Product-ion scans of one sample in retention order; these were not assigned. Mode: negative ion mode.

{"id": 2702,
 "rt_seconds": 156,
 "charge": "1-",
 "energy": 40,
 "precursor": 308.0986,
 "msms": {"60.950": 120, "87.008": 151, "87.924": 370, "103.919": 999, "175.849": 358, "177.865": 171, "181.896": 206, "183.912": 262, "193.860": 284, "195.877": 155, "217.860": 198, "219.998": 623, "239.902": 180, "243.879": 588, "249.810": 313, "261.890": 841, "263.865": 118, "285.874": 100}}

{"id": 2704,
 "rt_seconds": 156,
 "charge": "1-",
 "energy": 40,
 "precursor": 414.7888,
 "msms": {"80.764": 205, "221.534": 999, "258.823": 634, "323.938": 213, "346.801": 237}}

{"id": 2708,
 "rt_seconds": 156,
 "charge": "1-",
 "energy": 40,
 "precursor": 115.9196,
 "msms": {"73.028": 80, "99.925": 999, "115.920": 990}}

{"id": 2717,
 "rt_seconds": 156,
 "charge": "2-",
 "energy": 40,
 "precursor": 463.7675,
 "msms": {"72.446": 153, "75.654": 144, "111.969": 131, "218.424": 260, "224.765": 202, "224.787": 243, "267.233": 999, "283.804": 319, "368.038": 148}}

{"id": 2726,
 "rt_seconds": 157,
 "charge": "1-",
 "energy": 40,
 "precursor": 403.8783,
 "msms": {"63.962": 107, "69.969": 113, "78.958": 999, "82.867": 110, "97.951": 130, "134.046": 284, "158.923": 107, "221.797": 493, "243.881": 143, "261.892": 128, "262.277": 126, "267.233": 620, "268.236": 144, "337.137": 129, "350.239": 121}}

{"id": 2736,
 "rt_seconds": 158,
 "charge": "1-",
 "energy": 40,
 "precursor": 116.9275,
 "msms": {"73.028": 25, "99.925": 171, "100.925": 12, "116.928": 999}}

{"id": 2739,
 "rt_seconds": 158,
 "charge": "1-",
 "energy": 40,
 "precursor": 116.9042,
 "msms": {"73.028": 150, "99.925": 999, "100.925": 94, "116.902": 68}}

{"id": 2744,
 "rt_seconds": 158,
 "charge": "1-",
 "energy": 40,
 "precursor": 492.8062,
 "msms": {"56.957": 534, "72.028": 532, "166.151": 459, "167.115": 573, "218.178": 923, "218.200": 513, "218.245": 938, "224.781": 999, "267.232": 869, "312.019": 655, "339.057": 535, "356.830": 740}}

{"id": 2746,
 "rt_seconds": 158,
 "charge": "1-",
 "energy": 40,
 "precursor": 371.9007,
 "msms": {"87.924": 144, "99.925": 128, "103.919": 184, "201.013": 115, "219.197": 999, "227.031": 119, "235.925": 364}}

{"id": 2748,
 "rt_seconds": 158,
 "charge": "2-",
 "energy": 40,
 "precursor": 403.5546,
 "msms": {"76.887": 121, "78.958": 812, "134.046": 344, "152.995": 168, "158.923": 171, "172.676": 123, "194.276": 106, "213.295": 123, "219.229": 978, "252.344": 104, "267.232": 999, "320.772": 122, "622.026": 136, "769.705": 137, "784.854": 147}}

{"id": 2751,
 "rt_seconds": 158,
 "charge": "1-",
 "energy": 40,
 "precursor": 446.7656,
 "msms": {"99.925": 281, "221.171": 999, "248.045": 245, "298.272": 290, "333.956": 256}}

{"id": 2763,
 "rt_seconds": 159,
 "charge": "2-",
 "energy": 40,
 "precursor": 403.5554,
 "msms": {"58.576": 113, "78.958": 617, "84.508": 104, "84.514": 112, "134.046": 205, "146.459": 122, "152.995": 165, "188.829": 120, "212.935": 116, "220.562": 380, "220.588": 168, "234.189": 111, "267.233": 999, "494.969": 111}}

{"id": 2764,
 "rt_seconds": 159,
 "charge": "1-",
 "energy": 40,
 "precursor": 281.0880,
 "msms": {"99.924": 275, "103.919": 999, "115.920": 302, "130.888": 319, "150.041": 537, "164.929": 582, "182.941": 302, "218.869": 371}}

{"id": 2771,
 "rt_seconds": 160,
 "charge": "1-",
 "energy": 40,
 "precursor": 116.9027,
 "msms": {"73.028": 130, "99.925": 999, "100.925": 91}}

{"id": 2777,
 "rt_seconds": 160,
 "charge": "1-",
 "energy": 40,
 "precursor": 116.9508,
 "msms": {"73.028": 120, "99.925": 999, "100.925": 88, "116.948": 98}}

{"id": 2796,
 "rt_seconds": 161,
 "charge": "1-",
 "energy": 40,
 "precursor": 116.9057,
 "msms": {"73.028": 100, "99.925": 999, "100.925": 81, "116.904": 70}}

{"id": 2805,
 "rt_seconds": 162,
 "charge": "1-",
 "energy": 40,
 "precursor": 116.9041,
 "msms": {"73.028": 87, "99.925": 999, "100.925": 90, "116.902": 63}}

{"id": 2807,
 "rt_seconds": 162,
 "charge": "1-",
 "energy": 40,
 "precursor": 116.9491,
 "msms": {"73.028": 80, "99.925": 999, "100.925": 89}}

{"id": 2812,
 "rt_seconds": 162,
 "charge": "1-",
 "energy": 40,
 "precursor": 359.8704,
 "msms": {"51.619": 273, "52.529": 274, "64.531": 284, "90.452": 290, "101.590": 287, "107.729": 278, "220.317": 769, "220.343": 999, "233.878": 337, "244.559": 329, "279.842": 296}}

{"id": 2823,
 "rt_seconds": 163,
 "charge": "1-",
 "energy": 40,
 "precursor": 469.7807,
 "msms": {"58.311": 173, "63.289": 158, "106.799": 182, "113.009": 192, "220.553": 319, "220.577": 999, "337.900": 218}}

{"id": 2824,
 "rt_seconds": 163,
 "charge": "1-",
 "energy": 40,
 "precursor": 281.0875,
 "msms": {"89.009": 477, "103.919": 986, "134.893": 600, "150.041": 999, "164.929": 948, "174.878": 569, "218.867": 697, "224.768": 671, "224.789": 886, "271.965": 627}}

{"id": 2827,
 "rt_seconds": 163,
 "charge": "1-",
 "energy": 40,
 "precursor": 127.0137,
 "msms": {"82.989": 40, "86.024": 128, "99.008": 94, "100.039": 78, "127.014": 999}}

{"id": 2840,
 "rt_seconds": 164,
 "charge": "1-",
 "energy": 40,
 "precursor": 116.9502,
 "msms": {"73.028": 59, "99.925": 999, "100.925": 110, "116.948": 91}}

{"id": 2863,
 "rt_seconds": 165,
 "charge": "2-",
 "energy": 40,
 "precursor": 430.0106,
 "msms": {"75.537": 94, "77.756": 103, "78.958": 999, "127.549": 97, "223.359": 269, "241.693": 95, "274.536": 106, "554.367": 103, "693.189": 99, "788.783": 99, "850.931": 114}}

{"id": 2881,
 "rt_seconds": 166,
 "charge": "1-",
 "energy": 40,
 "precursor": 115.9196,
 "msms": {"99.925": 998, "115.920": 999}}

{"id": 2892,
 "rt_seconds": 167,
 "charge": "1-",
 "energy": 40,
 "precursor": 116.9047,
 "msms": {"73.028": 40, "99.925": 999, "100.925": 85, "116.902": 72}}

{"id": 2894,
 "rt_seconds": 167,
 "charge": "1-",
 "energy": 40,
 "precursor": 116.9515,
 "msms": {"73.028": 44, "99.925": 999, "100.925": 97, "116.954": 57}}

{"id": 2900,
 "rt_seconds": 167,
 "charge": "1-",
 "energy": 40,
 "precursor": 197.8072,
 "msms": {"87.924": 58, "98.955": 43, "103.919": 501, "114.950": 45, "122.893": 232, "123.901": 116, "141.911": 141, "142.945": 68, "160.841": 366, "162.838": 999, "169.906": 100, "170.940": 51, "197.807": 719}}

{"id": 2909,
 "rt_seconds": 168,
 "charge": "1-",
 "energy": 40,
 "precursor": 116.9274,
 "msms": {"99.925": 178, "100.925": 18, "116.928": 999}}

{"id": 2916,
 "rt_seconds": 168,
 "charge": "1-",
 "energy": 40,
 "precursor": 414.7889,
 "msms": {"112.107": 409, "161.092": 388, "258.822": 999, "326.230": 537, "346.799": 597}}

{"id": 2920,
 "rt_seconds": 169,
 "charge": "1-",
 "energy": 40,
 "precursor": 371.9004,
 "msms": {"75.252": 215, "76.459": 215, "83.630": 241, "182.719": 229, "205.568": 211, "219.181": 553, "219.208": 999, "235.926": 881}}

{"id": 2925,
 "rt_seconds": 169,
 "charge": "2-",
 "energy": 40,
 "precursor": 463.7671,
 "msms": {"67.371": 140, "75.549": 129, "76.533": 126, "218.389": 197, "218.441": 195, "224.773": 244, "267.233": 999, "283.802": 250, "286.779": 198, "323.132": 155, "440.281": 153, "448.857": 137, "751.242": 171}}

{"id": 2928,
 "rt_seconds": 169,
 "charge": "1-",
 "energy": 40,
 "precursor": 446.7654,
 "msms": {"62.914": 513, "74.919": 493, "102.051": 480, "116.946": 492, "145.054": 525, "224.785": 999, "228.077": 515, "387.261": 531}}

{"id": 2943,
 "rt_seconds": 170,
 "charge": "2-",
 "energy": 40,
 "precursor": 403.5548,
 "msms": {"58.930": 134, "60.240": 138, "61.238": 131, "66.542": 108, "78.958": 862, "87.402": 127, "88.478": 140, "134.046": 220, "148.653": 126, "221.541": 542, "267.233": 999, "336.026": 162, "617.403": 140, "663.422": 137}}

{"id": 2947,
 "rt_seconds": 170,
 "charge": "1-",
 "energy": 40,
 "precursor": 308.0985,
 "msms": {"87.007": 294, "87.924": 373, "103.919": 980, "173.870": 136, "175.850": 267, "177.864": 145, "181.897": 220, "183.912": 358, "189.867": 168, "193.860": 300, "195.878": 129, "217.860": 240, "239.902": 152, "243.880": 985, "249.811": 244, "261.891": 999, "263.866": 220, "289.883": 124}}

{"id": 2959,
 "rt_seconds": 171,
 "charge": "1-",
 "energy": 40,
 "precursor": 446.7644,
 "msms": {"99.925": 641, "111.883": 538, "172.862": 536, "224.777": 999, "224.799": 515, "249.997": 522, "315.989": 495, "357.368": 521, "387.019": 526}}

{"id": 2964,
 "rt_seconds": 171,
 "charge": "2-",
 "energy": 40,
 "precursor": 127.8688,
 "msms": {"68.997": 221, "75.055": 110, "80.964": 110, "86.023": 441, "95.966": 112, "100.039": 287, "127.870": 987, "159.859": 605, "219.051": 999}}

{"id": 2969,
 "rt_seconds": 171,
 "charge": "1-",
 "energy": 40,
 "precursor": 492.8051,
 "msms": {"97.041": 681, "128.076": 650, "159.016": 584, "267.233": 999, "286.695": 675, "356.832": 855}}

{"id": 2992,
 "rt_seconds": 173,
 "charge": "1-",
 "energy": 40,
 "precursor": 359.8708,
 "msms": {"72.643": 318, "86.992": 375, "99.724": 364, "110.502": 322, "173.378": 318, "219.598": 959, "219.624": 999, "291.887": 485, "327.585": 399, "353.370": 342, "357.592": 365}}

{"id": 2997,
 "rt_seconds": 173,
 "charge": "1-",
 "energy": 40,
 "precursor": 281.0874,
 "msms": {"50.005": 376, "103.919": 999, "115.919": 598, "135.057": 456, "150.041": 484, "164.930": 913, "218.867": 537}}

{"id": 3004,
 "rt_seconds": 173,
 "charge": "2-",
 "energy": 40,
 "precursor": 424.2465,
 "msms": {"107.674": 211, "125.458": 215, "181.332": 216, "218.707": 190, "218.750": 233, "218.764": 215, "224.767": 274, "224.788": 368, "224.860": 617, "227.201": 999, "268.850": 433, "312.839": 330, "356.831": 743, "424.247": 306, "787.490": 292}}

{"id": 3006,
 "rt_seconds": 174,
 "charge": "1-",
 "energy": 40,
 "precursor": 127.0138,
 "msms": {"85.028": 61, "86.024": 95, "100.039": 88, "127.014": 999}}

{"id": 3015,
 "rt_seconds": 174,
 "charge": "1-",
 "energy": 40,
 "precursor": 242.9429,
 "msms": {"72.049": 55, "116.927": 68, "118.965": 189, "122.893": 107, "146.960": 743, "174.955": 999}}

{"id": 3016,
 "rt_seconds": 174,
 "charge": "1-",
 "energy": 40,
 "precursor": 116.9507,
 "msms": {"99.925": 999, "100.925": 98}}

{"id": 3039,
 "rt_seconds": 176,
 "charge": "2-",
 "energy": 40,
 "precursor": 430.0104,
 "msms": {"67.776": 99, "78.958": 999, "106.427": 107, "141.574": 124, "220.882": 616, "287.454": 110, "431.693": 124}}

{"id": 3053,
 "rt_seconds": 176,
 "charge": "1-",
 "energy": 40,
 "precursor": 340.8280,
 "msms": {"96.002": 519, "104.091": 551, "224.769": 999, "224.791": 778}}

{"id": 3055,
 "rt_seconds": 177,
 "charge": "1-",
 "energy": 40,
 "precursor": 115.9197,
 "msms": {"99.925": 999, "115.920": 983}}

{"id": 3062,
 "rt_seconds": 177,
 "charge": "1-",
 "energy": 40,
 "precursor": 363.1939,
 "msms": {"68.886": 166, "99.925": 999, "115.920": 364, "134.894": 167, "180.778": 175, "202.929": 430, "227.201": 669, "269.879": 176}}

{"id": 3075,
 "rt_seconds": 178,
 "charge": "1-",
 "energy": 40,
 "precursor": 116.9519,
 "msms": {"99.925": 999, "100.925": 88}}

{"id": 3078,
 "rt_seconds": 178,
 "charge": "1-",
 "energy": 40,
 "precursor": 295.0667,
 "msms": {"50.928": 152, "56.071": 205, "82.874": 158, "116.070": 152, "158.977": 249, "203.989": 171, "218.235": 625, "218.262": 999, "250.787": 225, "250.842": 371, "282.831": 681, "283.833": 259}}

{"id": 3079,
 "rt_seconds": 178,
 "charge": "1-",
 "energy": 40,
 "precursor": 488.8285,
 "msms": {"63.012": 488, "65.089": 408, "102.947": 534, "114.020": 451, "125.926": 425, "218.229": 582, "218.257": 470, "218.277": 388, "224.779": 847, "283.862": 548, "352.851": 999, "354.398": 449}}

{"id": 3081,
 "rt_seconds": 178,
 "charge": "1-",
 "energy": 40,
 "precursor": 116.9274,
 "msms": {"99.925": 175, "100.925": 16, "116.928": 999}}

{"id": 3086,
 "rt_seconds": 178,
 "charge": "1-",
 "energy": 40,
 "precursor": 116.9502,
 "msms": {"99.925": 999, "100.925": 104, "116.948": 87}}

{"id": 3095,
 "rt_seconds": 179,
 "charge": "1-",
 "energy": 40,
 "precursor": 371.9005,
 "msms": {"73.985": 128, "89.049": 134, "103.919": 168, "219.204": 999, "235.927": 278, "273.918": 137, "276.998": 133, "348.260": 177}}

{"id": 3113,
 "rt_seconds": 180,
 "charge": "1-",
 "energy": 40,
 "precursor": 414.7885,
 "msms": {"53.049": 158, "59.028": 180, "92.949": 203, "220.137": 381, "220.163": 999, "258.822": 532, "262.067": 194}}

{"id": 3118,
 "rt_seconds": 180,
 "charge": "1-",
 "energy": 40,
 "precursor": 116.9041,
 "msms": {"99.925": 999, "100.925": 85, "116.901": 51}}

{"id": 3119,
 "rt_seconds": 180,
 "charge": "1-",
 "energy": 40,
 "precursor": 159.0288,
 "msms": {"70.998": 71, "86.992": 122, "97.065": 54, "102.987": 305, "114.988": 79, "127.869": 65, "130.982": 999, "141.867": 53}}

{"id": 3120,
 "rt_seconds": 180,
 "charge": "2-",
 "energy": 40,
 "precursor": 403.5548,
 "msms": {"78.958": 931, "107.325": 141, "134.046": 271, "137.291": 156, "152.995": 227, "218.931": 163, "224.777": 292, "267.232": 999, "281.417": 138, "447.637": 146, "496.596": 145}}

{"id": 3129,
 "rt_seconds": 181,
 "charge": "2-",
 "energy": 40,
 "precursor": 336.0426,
 "msms": {"50.885": 108, "55.014": 111, "76.007": 104, "102.948": 180, "134.045": 156, "172.179": 101, "181.898": 152, "220.320": 252, "220.347": 327, "221.842": 127, "228.082": 108, "243.879": 922, "261.890": 999, "289.887": 267, "307.897": 198, "552.620": 116, "592.109": 154, "645.771": 104}}

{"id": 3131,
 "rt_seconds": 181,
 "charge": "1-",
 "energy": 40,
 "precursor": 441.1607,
 "msms": {"75.074": 605, "224.782": 999, "229.852": 696, "417.771": 662}}

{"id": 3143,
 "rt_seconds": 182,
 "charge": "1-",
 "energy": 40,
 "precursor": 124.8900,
 "msms": {"82.029": 250, "97.028": 240, "124.891": 999}}

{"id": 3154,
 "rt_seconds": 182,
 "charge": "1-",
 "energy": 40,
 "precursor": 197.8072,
 "msms": {"87.924": 44, "98.955": 54, "103.919": 540, "114.950": 63, "122.893": 260, "123.901": 133, "141.911": 113, "142.945": 70, "160.841": 350, "162.838": 983, "169.907": 80, "197.807": 999}}

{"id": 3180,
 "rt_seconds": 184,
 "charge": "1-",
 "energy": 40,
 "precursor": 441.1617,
 "msms": {"56.431": 173, "65.823": 165, "142.994": 159, "190.752": 167, "194.823": 161, "219.605": 999, "265.328": 186, "273.349": 159}}

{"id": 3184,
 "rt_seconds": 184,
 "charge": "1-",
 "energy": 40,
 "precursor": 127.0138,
 "msms": {"86.023": 81, "87.018": 38, "99.007": 92, "100.039": 101, "127.014": 999}}

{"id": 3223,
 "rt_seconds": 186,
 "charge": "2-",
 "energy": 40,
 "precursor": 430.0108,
 "msms": {"78.958": 999, "116.674": 131, "165.801": 125, "220.061": 853, "679.313": 164}}

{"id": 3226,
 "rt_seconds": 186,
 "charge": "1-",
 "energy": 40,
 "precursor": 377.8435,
 "msms": {"50.437": 381, "61.656": 341, "221.546": 999, "236.159": 331}}

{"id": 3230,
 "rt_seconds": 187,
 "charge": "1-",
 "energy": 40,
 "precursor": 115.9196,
 "msms": {"99.925": 961, "115.920": 999}}

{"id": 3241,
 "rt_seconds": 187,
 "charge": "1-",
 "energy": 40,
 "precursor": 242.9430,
 "msms": {"55.898": 53, "59.087": 50, "118.965": 148, "122.893": 69, "146.960": 771, "174.955": 999, "224.764": 78, "224.786": 82, "240.740": 53}}

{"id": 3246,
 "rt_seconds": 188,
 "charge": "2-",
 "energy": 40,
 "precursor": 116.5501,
 "msms": {"99.925": 999, "219.581": 56}}

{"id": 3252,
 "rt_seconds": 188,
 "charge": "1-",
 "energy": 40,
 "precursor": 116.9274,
 "msms": {"99.925": 178, "100.925": 17, "116.928": 999}}

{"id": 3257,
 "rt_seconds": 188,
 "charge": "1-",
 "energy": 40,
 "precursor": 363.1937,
 "msms": {"99.924": 999, "115.919": 344, "116.928": 256, "202.928": 454, "227.201": 783, "249.174": 161, "344.865": 324, "363.195": 201}}

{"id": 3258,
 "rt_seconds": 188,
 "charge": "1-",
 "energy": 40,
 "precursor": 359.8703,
 "msms": {"65.236": 424, "65.306": 486, "78.090": 440, "80.361": 484, "103.664": 544, "181.661": 445, "185.277": 488, "218.386": 520, "219.398": 536, "224.783": 999, "283.082": 505}}

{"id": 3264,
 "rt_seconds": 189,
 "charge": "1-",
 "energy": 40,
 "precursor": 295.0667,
 "msms": {"103.918": 142, "218.247": 999, "250.841": 195, "282.831": 493}}

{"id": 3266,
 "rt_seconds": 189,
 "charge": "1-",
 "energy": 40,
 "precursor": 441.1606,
 "msms": {"59.932": 95, "218.227": 999, "277.959": 135, "350.702": 100, "400.867": 116}}

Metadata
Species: Edwardsiella tarda
Instrument: Agilent 6470A
Medium: M9 minimal medium
Strain: ATCC 15947
Time: 5 h
Treatment: exogenous L-arginine
Material: Bacterial cells
Run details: chromatography: Normal phase; Agilent ZORBAX Eclipse Plus C18 (100 x 2.1 mm, 3.5 µm)
Dataset: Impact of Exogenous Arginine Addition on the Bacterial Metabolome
